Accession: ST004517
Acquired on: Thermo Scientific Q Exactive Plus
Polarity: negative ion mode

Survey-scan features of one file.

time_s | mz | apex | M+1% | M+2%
1081 | 241.966 | 9.7e4 | - | -
1081 | 141.924 | 7.6e5 | - | -
1081 | 139.945 | 5.2e5 | - | -
1081 | 312.836 | 3.8e5 | - | -
1081 | 251.922 | 2.5e5 | - | -
1081 | 212.937 | 1.1e5 | - | -
1082 | 101.981 | 9.6e5 | - | -
1082 | 102.932 | 7.4e5 | - | -
1082 | 212.911 | 6.9e5 | - | -
1082 | 135.895 | 6.6e5 | - | -
1082 | 142.929 | 5.9e5 | - | -
1082 | 113.926 | 5.2e5 | - | -
1082 | 168.987 | 5.1e5 | - | -
1082 | 229.901 | 5.0e5 | - | -
1082 | 152.978 | 4.8e5 | - | -
1082 | 93.009 | 3.8e5 | - | -
1082 | 117.919 | 3.3e5 | - | -
1082 | 98.949 | 3.2e5 | - | -
1082 | 132.923 | 2.7e5 | - | -
1082 | 184.935 | 2.1e5 | - | -
1082 | 121.004 | 2.1e5 | - | -
1082 | 125.929 | 1.9e5 | - | -
1082 | 225.013 | 1.8e5 | - | -
1082 | 248.973 | 1.7e5 | - | -
1082 | 109.934 | 1.7e5 | - | -
1082 | 122.976 | 1.6e5 | - | -
1082 | 140.986 | 1.5e5 | - | -
1082 | 118.005 | 1.2e5 | - | -
1082 | 372.949 | 1.2e5 | - | -
1082 | 511.274 | 1.0e5 | - | -
1082 | 105.960 | 9.9e4 | - | -
1083 | 311.169 | 9.9e5 | 21 | -
1083 | 574.451 | 5.8e5 | 30 | -
1083 | 497.294 | 5.5e5 | 32 | -
1083 | 96.960 | 5.3e5 | - | -
1083 | 493.335 | 5.2e5 | 31 | -
1083 | 479.320 | 4.4e5 | 30 | -
1083 | 536.306 | 4.2e5 | 41 | -
1083 | 467.320 | 4.2e5 | 43 | -
1083 | 297.153 | 3.9e5 | - | -
1083 | 219.984 | 3.8e5 | - | -
1083 | 309.174 | 3.3e5 | - | -
1083 | 616.462 | 3.1e5 | 34 | -
1083 | 256.998 | 3.0e5 | - | -
1083 | 141.968 | 2.7e5 | - | -
1083 | 812.544 | 2.5e5 | - | -
1083 | 337.206 | 2.4e5 | - | -
1083 | 495.279 | 2.4e5 | 38 | -
1083 | 523.263 | 2.3e5 | - | -
1083 | 163.898 | 2.0e5 | - | -
1083 | 270.943 | 1.9e5 | - | -
1083 | 119.907 | 1.8e5 | - | -
1083 | 483.316 | 1.8e5 | - | -
1083 | 495.352 | 1.8e5 | - | -
1083 | 513.290 | 1.7e5 | - | -
1083 | 321.211 | 1.7e5 | - | -
1083 | 552.300 | 1.7e5 | - | -
1083 | 287.008 | 1.6e5 | - | -
1083 | 468.304 | 1.6e5 | - | -
1083 | 491.320 | 1.6e5 | - | -
1083 | 550.285 | 1.6e5 | - | -
1083 | 277.943 | 1.5e5 | - | -
1083 | 602.446 | 1.4e5 | - | -
1083 | 353.201 | 1.3e5 | - | -
1083 | 538.321 | 1.2e5 | - | -
1083 | 495.316 | 1.2e5 | - | -
1083 | 778.537 | 1.1e5 | 50 | -
1083 | 138.971 | 1.0e5 | - | -
1083 | 878.654 | 1.0e5 | - | -
1083 | 381.231 | 1.0e5 | - | -
1083 | 96.959 | 1.0e5 | - | -
1083 | 523.306 | 9.9e4 | - | -
1084 | 355.959 | 1.0e6 | - | -
1084 | 510.882 | 9.3e5 | - | -
1084 | 104.954 | 8.6e5 | - | -
1084 | 287.972 | 8.2e5 | - | -
1084 | 367.906 | 7.8e5 | - | -
1084 | 187.942 | 7.4e5 | - | -
1084 | 535.266 | 7.2e5 | - | -
1084 | 173.926 | 7.0e5 | - | -
1084 | 151.997 | 6.3e5 | - | -
1084 | 423.947 | 6.2e5 | - | -
1084 | 308.916 | 6.0e5 | - | -
1084 | 794.533 | 5.6e5 | 52 | -
1084 | 491.934 | 5.4e5 | - | -
1084 | 810.574 | 5.4e5 | 48 | 10
1084 | 601.279 | 5.1e5 | 31 | -
1084 | 333.938 | 5.0e5 | - | -
1084 | 435.893 | 5.0e5 | - | -
1084 | 170.944 | 4.9e5 | - | -
1084 | 561.281 | 4.7e5 | - | -
1084 | 240.929 | 4.5e5 | - | -
1084 | 509.291 | 4.5e5 | 24 | -
1084 | 401.926 | 3.9e5 | - | -
1084 | 232.932 | 3.5e5 | 20 | -
1084 | 265.951 | 3.2e5 | - | -
1084 | 332.922 | 3.1e5 | - | -
1084 | 112.981 | 3.1e5 | - | -
1084 | 129.936 | 2.9e5 | - | -
1084 | 415.322 | 2.8e5 | 26 | -
1084 | 108.007 | 2.7e5 | - | -
1084 | 220.966 | 2.3e5 | - | -
1084 | 549.287 | 2.1e5 | - | -
1084 | 760.580 | 2.0e5 | - | -
1084 | 738.508 | 1.9e5 | 53 | -
1084 | 547.271 | 1.8e5 | - | -
1084 | 325.906 | 1.8e5 | - | -
1084 | 345.930 | 1.8e5 | - | -
1084 | 229.937 | 1.8e5 | - | -
1084 | 172.941 | 1.7e5 | - | -
1084 | 1020.788 | 1.6e5 | 68 | -
1084 | 128.960 | 1.5e5 | - | -
1084 | 758.564 | 1.3e5 | - | -
1084 | 469.294 | 1.3e5 | - | -
1084 | 137.036 | 1.3e5 | - | -
1084 | 433.345 | 1.2e5 | - | -
1084 | 1034.805 | 1.1e5 | - | -
1084 | 393.172 | 1.1e5 | - | -
1084 | 299.259 | 9.6e4 | - | -
1084 | 923.559 | 9.5e4 | - | -
1084 | 796.559 | 7.5e5 | 46 | -
1084 | 483.273 | 4.3e5 | 27 | -
1084 | 362.876 | 3.4e5 | 25 | -
1084 | 599.321 | 3.2e5 | 27 | -
1084 | 245.043 | 2.4e5 | - | -
1084 | 824.590 | 1.8e5 | - | -
1084 | 257.919 | 1.3e5 | - | -
1084 | 270.208 | 1.1e5 | - | -
1084 | 98.907 | 1.0e5 | - | -
1085 | 146.923 | 7.8e5 | - | -
1085 | 155.874 | 4.5e5 | - | -
1085 | 136.863 | 4.5e5 | - | -
1085 | 189.932 | 3.4e5 | - | -
1085 | 621.438 | 2.6e5 | 32 | 9
1085 | 258.916 | 2.5e5 | - | -
1085 | 157.872 | 2.3e5 | - | -
1085 | 90.934 | 2.2e5 | - | -
1085 | 145.942 | 1.6e5 | - | -
1085 | 158.979 | 1.6e5 | - | -
1085 | 340.860 | 1.2e5 | - | -
1085 | 102.933 | 1.1e5 | - | -
1085 | 89.926 | 1.0e5 | - | -
1086 | 174.956 | 4.3e5 | - | -
1086 | 148.919 | 2.8e5 | - | -
1086 | 390.871 | 2.6e5 | 25 | -
1086 | 338.859 | 1.1e5 | - | -
1087 | 92.928 | 3.0e5 | - | -
1087 | 136.895 | 2.4e5 | - | -
1087 | 182.900 | 1.4e5 | - | -
1087 | 136.910 | 1.2e5 | - | -
1087 | 170.833 | 1.0e5 | - | -
1088 | 215.869 | 7.9e5 | - | -
1088 | 209.834 | 6.8e5 | - | -
1088 | 125.873 | 6.1e5 | - | -
1088 | 217.866 | 5.0e5 | - | -
1088 | 127.870 | 3.6e5 | - | -
1088 | 170.871 | 3.2e5 | - | -
1088 | 126.881 | 3.1e5 | - | -
1088 | 158.847 | 3.0e5 | - | -
1088 | 180.900 | 2.6e5 | - | -
1088 | 172.868 | 2.1e5 | - | -
1088 | 128.878 | 2.0e5 | - | -
1088 | 163.847 | 1.9e5 | - | -
1088 | 161.843 | 1.8e5 | - | -
1088 | 221.903 | 1.8e5 | - | -
1088 | 166.833 | 1.5e5 | - | -
1088 | 219.863 | 9.5e4 | - | -
1088 | 254.880 | 2.2e5 | - | -
1088 | 165.892 | 1.7e5 | - | -
1088 | 256.877 | 1.4e5 | - | -
1088 | 167.889 | 1.0e5 | - | -
1089 | 187.861 | 4.5e5 | 4 | 63
1090 | 146.966 | 9.9e5 | - | -
1090 | 101.981 | 3.3e5 | - | -
1090 | 129.976 | 2.6e5 | - | -
1091 | 168.987 | 1.5e5 | - | -
1091 | 197.890 | 1.3e5 | - | -
1092 | 146.939 | 7.5e5 | 2 | -
1093 | 264.909 | 1.1e5 | - | -
1093 | 117.929 | 3.6e5 | 8 | -
1093 | 206.973 | 3.2e5 | 5 | -
1093 | 225.898 | 2.4e5 | - | -
1093 | 102.949 | 1.6e5 | - | -
1093 | 146.939 | 7.8e5 | - | -
1094 | 185.950 | 1.1e5 | - | -
1095 | 114.934 | 1.6e5 | - | -
1095 | 212.937 | 1.1e5 | - | -
1096 | 178.978 | 3.8e5 | 4 | -
1100 | 146.966 | 8.4e5 | - | -
1103 | 146.966 | 9.0e5 | - | -
1105 | 146.966 | 9.1e5 | - | -
1110 | 89.025 | 5.9e5 | - | -
1118 | 146.966 | 8.4e5 | - | -
1118 | 89.025 | 6.0e5 | - | -
1119 | 146.966 | 8.4e5 | - | -
1125 | 89.024 | 6.4e5 | - | -
1130 | 117.019 | 1.7e5 | - | -
1133 | 89.024 | 5.9e5 | - | -
1139 | 146.966 | 6.4e5 | - | -
1140 | 91.004 | 1.4e5 | - | -
1141 | 89.024 | 6.8e5 | - | -
1147 | 146.966 | 5.7e5 | - | -
1149 | 96.970 | 2.4e5 | - | -
1151 | 89.024 | 7.1e5 | - | -
1160 | 146.966 | 4.4e5 | - | -
1166 | 116.929 | 4.6e5 | - | -
1169 | 88.988 | 2.3e5 | - | -
1169 | 89.024 | 6.9e5 | - | -
1176 | 116.929 | 4.1e5 | - | -
1186 | 88.988 | 4.2e5 | - | -
1190 | 88.988 | 3.8e5 | - | -
1192 | 87.009 | 1.3e5 | - | -
